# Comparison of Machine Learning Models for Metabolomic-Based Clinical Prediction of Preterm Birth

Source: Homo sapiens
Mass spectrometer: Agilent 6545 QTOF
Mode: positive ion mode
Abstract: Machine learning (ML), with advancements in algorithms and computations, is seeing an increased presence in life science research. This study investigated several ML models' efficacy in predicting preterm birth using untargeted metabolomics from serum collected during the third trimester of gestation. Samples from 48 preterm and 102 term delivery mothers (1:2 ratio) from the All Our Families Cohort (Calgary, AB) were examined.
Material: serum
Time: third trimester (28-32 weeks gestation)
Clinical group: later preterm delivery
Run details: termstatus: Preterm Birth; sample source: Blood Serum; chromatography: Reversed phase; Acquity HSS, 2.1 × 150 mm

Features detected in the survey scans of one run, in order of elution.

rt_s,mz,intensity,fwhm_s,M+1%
179,144.992,2.8e2,3,-
179,181.047,6.2e2,4,-
180,138.053,9.1e2,4,-
180,180.063,5.0e2,9,-
180,177.948,3.1e2,4,-
180,245.099,9.6e2,5,-
180,231.084,8.4e2,4,-
180,88.509,4.9e2,44,-
181,144.986,3.2e2,2,-
181,88.952,3.1e2,2,-
181,99.986,2.4e2,2,-
182,226.104,9.9e2,5,-
182,231.120,9.0e2,4,-
182,87.925,2.8e2,10,-
182,173.078,3.5e2,4,-
183,122.097,3.6e2,22,-
183,173.030,3.5e2,3,-
183,268.115,9.3e2,4,-
183,218.138,3.7e2,2,-
183,257.099,4.7e2,14,-
184,201.073,4.7e2,6,-
184,170.118,6.7e2,3,-
184,238.107,4.1e2,3,-
184,227.089,2.9e2,6,-
184,176.074,7.1e2,5,-
185,229.068,1.2e3,5,-
185,185.079,8.3e2,4,-
185,170.081,5.7e2,3,-
185,181.072,4.9e2,3,-
185,431.225,3.4e2,6,-
185,215.089,3.7e2,4,-
185,130.966,2.6e2,10,-
185,183.073,6.2e2,4,-
185,261.128,2.8e2,3,-
185,140.950,2.5e2,3,-
186,147.031,1.3e3,218,-
186,91.007,3.7e2,8,-
186,69.495,3.3e2,4,-
187,169.097,4.4e2,2,-
187,239.089,4.0e2,3,-
187,177.949,2.8e2,6,-
187,173.031,2.8e2,4,-
188,201.109,3.1e2,3,-
188,159.089,3.1e2,3,-
189,224.089,3.5e2,3,-
189,130.007,3.0e2,12,-
189,107.542,4.8e2,4,-
189,87.027,3.3e2,4,-
190,219.053,1.0e3,5,-
190,122.097,3.6e2,3,-
190,183.064,1.0e3,4,-
190,227.139,1.2e3,4,-
191,213.073,1.3e3,4,-
191,195.110,8.9e2,4,-
192,193.083,3.5e2,2,-
192,146.118,4.8e2,5,-
192,287.109,3.9e2,3,-
192,100.112,3.4e2,2,-
193,185.128,7.8e2,3,-
193,173.030,3.2e2,3,-
193,221.089,6.1e2,6,-
193,208.095,4.0e2,6,-
193,247.128,1.1e3,4,-
194,209.078,3.0e2,2,-
194,319.161,2.9e2,7,-
195,261.123,6.4e2,4,-
195,143.070,5.8e2,4,-
195,69.495,3.8e2,4,-
195,214.143,4.6e2,3,-
195,91.007,3.7e2,13,-
196,276.143,8.7e2,4,-
196,201.073,5.2e2,6,-
196,165.053,3.9e2,3,-
196,165.111,3.2e2,2,-
196,305.146,9.7e2,11,-
196,175.033,4.8e2,3,-
196,131.002,4.0e2,16,-
196,257.098,4.0e2,5,-
196,303.140,3.3e2,3,-
197,211.093,1.0e3,15,-
197,189.075,3.3e2,1,-
198,199.058,5.9e2,8,-
198,258.169,7.6e2,3,-
198,112.028,3.8e2,10,-
199,191.092,3.8e2,3,-
199,144.983,3.6e2,17,-
199,213.073,9.9e2,4,-
200,181.083,1.2e3,6,-
200,199.094,1.1e3,8,-
200,195.113,3.3e2,2,-
201,195.074,1.1e3,3,-
201,225.073,5.4e2,14,-
201,69.495,3.4e2,3,-
201,182.079,5.7e2,3,-
201,173.019,4.0e2,2,-
202,367.149,1.0e3,6,-
202,247.049,9.2e2,4,-
202,167.997,6.7e2,3,-
202,122.097,3.1e2,4,-
202,225.109,4.8e2,8,-
202,145.086,4.7e2,3,-
202,139.072,3.6e2,2,-
202,245.098,3.4e2,4,-
202,131.002,3.2e2,2,-
203,215.089,7.5e2,4,-
203,485.356,3.3e2,3,-
203,89.530,3.1e2,2,-
203,268.117,1.3e3,9,-
203,163.034,3.8e2,3,-
203,943.988,3.7e2,14,-
203,260.148,5.0e2,4,-
203,241.068,3.4e2,2,-
203,228.134,3.2e2,2,-
204,227.088,7.8e2,4,-
204,120.081,8.6e2,3,-
205,233.090,5.4e2,3,-
205,225.122,5.3e2,2,-
205,201.109,4.4e2,3,-
205,247.128,5.6e2,4,-
205,239.148,4.2e2,2,-
206,166.084,1.3e3,4,-
206,164.920,3.5e2,5,-
206,219.053,9.3e2,4,-
206,293.146,6.4e2,6,-
206,144.101,3.8e2,4,-
206,88.509,3.3e2,10,-
206,73.065,3.3e2,1,-
206,173.019,5.8e2,4,-
206,87.028,5.4e2,3,-
207,167.002,7.0e2,2,-
207,180.063,3.3e2,4,-
207,111.044,6.9e2,3,-
207,569.292,6.0e2,3,-
207,117.102,5.2e2,2,-
207,239.140,3.0e2,3,-
207,178.084,5.6e2,11,-
208,122.025,4.7e2,3,-
208,478.251,4.2e2,2,-
208,394.232,4.1e2,10,-
208,267.133,2.9e2,2,-
208,151.036,2.7e2,3,-
208,372.188,1.1e3,7,-
208,143.072,1.0e3,4,-
208,200.128,7.0e2,4,-
208,142.065,6.9e2,3,-
208,257.099,6.4e2,4,-
208,117.057,5.9e2,3,-
208,91.055,3.4e2,3,-
208,249.060,1.2e3,4,-
208,275.109,1.0e3,3,-
208,229.104,7.3e2,6,-
208,409.186,5.3e2,2,-
208,542.293,5.2e2,1,-
208,445.241,5.1e2,2,-
208,243.044,3.9e2,1,-
208,506.245,3.4e2,1,-
209,289.049,7.6e2,3,-
209,306.038,6.6e2,4,-
209,160.076,5.7e2,3,-
209,142.539,3.7e2,3,-
209,203.054,3.6e2,2,-
209,328.020,3.6e2,3,-
210,238.107,5.1e2,3,-
210,301.125,4.3e2,4,-
210,237.109,3.6e2,2,-
210,219.110,1.4e3,4,-
210,114.091,7.6e2,4,-
211,161.065,5.3e2,3,-
211,269.099,6.0e2,5,-
211,164.920,2.5e2,4,-
211,136.073,4.1e2,2,-
211,172.052,3.7e2,3,-
212,193.084,8.3e2,5,-
212,197.128,4.3e2,3,-
212,200.090,3.2e2,3,-
212,66.004,3.1e2,6,-
212,241.104,1.2e3,6,-
212,236.127,6.5e2,3,-
212,237.159,5.9e2,4,-
212,173.107,5.4e2,3,-
212,178.123,2.7e2,4,-
213,281.112,7.5e2,4,-
213,189.123,5.1e2,3,-
213,115.075,3.7e2,3,-
213,233.063,7.2e2,4,-
213,88.509,3.3e2,8,-
213,177.051,4.0e2,2,-
214,144.174,1.0e3,4,-
214,91.007,3.1e2,14,-
214,445.240,2.8e2,3,-
214,167.067,5.2e2,4,-
214,271.115,3.5e2,9,-
214,404.214,4.4e2,4,-
215,96.520,5.6e2,4,-
215,226.015,5.5e2,3,-
215,131.036,4.8e2,4,-
215,150.044,4.6e2,2,-
215,263.136,4.6e2,3,-
215,113.060,1.2e3,3,-
215,289.124,5.5e2,5,-
215,319.161,5.5e2,7,-
215,210.044,5.3e2,3,-
215,97.991,2.6e2,2,-
215,103.590,7.0e2,3,-
215,542.292,4.1e2,2,-
216,151.032,1.4e3,4,-
216,209.128,1.3e3,2,-
216,122.095,5.6e2,5,-
216,430.229,4.6e2,6,-
216,56.050,4.6e2,1,-
216,432.208,4.1e2,3,-
216,148.112,3.2e2,2,-
216,213.110,3.9e2,5,-
216,410.227,2.8e2,3,-
216,165.138,3.1e2,1,-
217,182.081,7.1e2,5,-
217,200.128,3.6e2,2,-
217,221.078,9.1e2,7,-
217,154.084,5.9e2,3,-
217,199.058,1.1e3,3,-
218,132.101,5.4e2,4,-
218,303.140,5.2e2,14,-
218,225.073,4.2e2,4,-
218,88.952,3.0e2,1,-
218,158.118,4.9e2,3,-
218,223.093,3.2e2,3,-
218,943.989,3.0e2,7,-
219,478.251,3.2e2,2,-
219,197.078,2.8e2,3,-
219,189.123,8.5e2,3,-
219,130.007,3.1e2,6,-
219,192.941,2.7e2,4,-
220,167.013,5.5e2,83,-
220,131.002,3.3e2,5,-
220,66.004,3.9e2,16,-
220,144.081,2.8e2,3,-
220,198.083,7.0e2,4,-
221,102.091,1.1e3,4,-
221,245.099,1.0e3,3,-
221,227.175,1.0e3,2,-
221,171.099,1.0e3,3,-
221,117.549,1.2e3,4,-
221,234.110,2.8e2,1,-
222,255.169,5.1e2,3,-
222,172.097,3.0e2,1,-
223,344.157,4.5e2,2,-
223,184.097,4.4e2,3,-
223,287.160,1.2e3,5,34
223,213.109,1.0e3,3,-
223,217.098,9.5e2,3,-
223,132.102,3.0e2,3,-
224,225.043,1.1e3,3,-
224,110.535,6.2e2,4,-
224,242.033,3.1e2,2,-
224,229.103,2.4e2,3,-
224,122.045,1.3e3,3,-
224,131.049,1.2e3,3,-
224,102.032,4.7e2,2,-
224,130.007,3.1e2,6,-
224,259.115,2.8e2,2,-
224,81.018,8.0e2,3,-
224,281.112,3.5e2,2,-
224,187.096,3.3e2,2,-
225,249.070,3.7e2,2,-
225,133.538,4.4e2,2,-
225,220.934,2.6e2,3,-
225,169.085,3.8e2,4,-
226,252.133,4.5e2,3,-
226,159.113,3.4e2,2,-
227,330.178,4.1e2,2,-
227,88.509,2.8e2,5,-
227,233.125,1.0e3,3,-
227,319.135,8.9e2,3,-
227,140.107,5.3e2,3,-
227,180.100,4.1e2,5,-
228,184.003,4.2e2,73,-
228,190.050,3.0e2,3,-
228,226.113,2.9e2,6,-
228,343.030,1.4e3,3,-
228,249.069,3.2e2,3,-
228,133.538,4.8e2,3,-
228,190.084,4.6e2,3,-
228,237.109,3.5e2,2,-
229,144.102,6.5e2,4,-
229,193.084,5.1e2,7,-
229,125.107,4.6e2,3,-
229,267.120,4.4e2,6,-
229,122.097,3.2e2,2,-
229,171.113,9.6e2,4,-
229,178.084,8.6e2,4,-
230,315.147,8.0e2,3,74
230,430.229,6.4e2,10,-
230,229.104,6.2e2,5,-
230,271.114,7.9e2,5,-
230,464.235,5.2e2,3,-
230,239.088,4.3e2,12,-
231,295.128,4.8e2,3,-
231,483.256,3.6e2,6,-
231,269.126,1.3e3,3,-
231,197.078,8.8e2,6,-
231,188.070,7.9e2,4,-
231,102.092,6.2e2,3,-
231,545.293,4.1e2,9,-
231,243.083,3.0e2,6,-
231,245.135,2.8e2,2,-
232,225.073,6.1e2,15,-
232,505.300,3.6e2,9,-
232,404.214,2.7e2,3,-
232,69.494,2.5e2,4,-
232,294.132,4.5e2,6,-
232,130.007,3.3e2,5,-
233,215.089,5.9e2,4,-
233,185.114,5.1e2,2,-
233,168.019,3.2e2,2,-
233,220.934,2.8e2,2,-
233,299.145,6.5e2,6,-
233,202.179,4.0e2,2,-
234,195.099,1.3e3,3,-
234,154.042,6.7e2,3,-
234,138.091,4.3e2,3,-
234,171.099,3.3e2,2,-
234,943.988,3.3e2,11,-
235,193.047,1.3e3,3,-
235,307.128,5.0e2,8,-
235,171.064,4.6e2,4,-
235,233.125,5.9e2,5,-
235,131.001,3.1e2,3,-
235,243.120,5.6e2,11,-
235,199.057,3.1e2,3,-
235,330.177,3.1e2,1,-
236,208.094,3.7e2,3,-
236,142.976,1.4e3,240,-
236,125.107,5.1e2,3,-
236,190.084,4.0e2,5,-
236,253.104,2.8e2,4,-
236,122.097,1.3e3,9,-
236,144.102,9.0e2,4,-
236,650.312,5.0e2,3,-
236,374.203,4.6e2,4,-
236,191.029,3.2e2,2,-
236,88.039,2.8e2,2,-
237,225.159,3.9e2,3,-
237,178.083,3.3e2,4,-
237,289.125,9.0e2,5,-
237,125.060,8.5e2,3,-
237,194.117,3.7e2,3,-
237,289.152,2.5e2,3,-
238,303.131,5.5e2,4,-
238,277.151,1.2e3,4,-
238,176.068,6.0e2,3,-
238,404.214,5.2e2,9,-
238,192.063,8.2e2,4,-
238,263.073,5.6e2,4,-
238,183.101,4.0e2,6,-
238,344.226,2.5e2,2,-
239,291.167,8.0e2,3,-
239,515.282,4.8e2,7,-
239,185.078,3.2e2,4,-
240,188.069,6.3e2,4,-
240,275.140,3.8e2,6,-
240,183.063,7.8e2,3,-
240,189.014,5.2e2,4,-
240,386.203,3.4e2,5,-
240,943.989,3.0e2,2,-
240,263.137,2.9e2,3,-
240,158.048,3.6e2,3,-
240,88.509,3.4e2,5,-
240,388.218,3.2e2,2,-
241,151.073,4.9e2,3,-
241,199.058,3.7e2,5,-
241,241.103,3.2e2,7,-
241,180.100,9.5e2,7,-
242,363.161,6.8e2,4,-
242,255.119,6.6e2,10,-
242,239.088,5.3e2,7,-
242,656.360,4.0e2,8,-
242,287.145,4.0e2,2,-
242,199.094,3.4e2,2,-
243,253.103,3.3e2,4,-
243,196.058,5.4e2,4,-
244,156.081,8.2e2,6,-
244,536.269,7.5e2,3,-
244,213.072,3.6e2,2,-
244,229.103,3.2e2,3,-
244,943.988,3.1e2,5,-
245,185.078,5.7e2,8,-
246,165.048,4.0e2,4,-
246,211.057,3.7e2,3,-
246,225.073,2.9e2,5,-
246,144.983,4.7e2,36,-
246,259.114,9.1e2,4,-
246,128.106,4.2e2,3,-
246,361.181,3.2e2,3,-
247,264.125,5.5e2,3,-
247,289.125,4.5e2,3,-
248,486.275,3.1e2,2,-
249,66.004,2.9e2,4,-
249,129.091,2.6e2,2,-
249,515.283,2.5e2,3,-
249,251.125,5.0e2,3,-
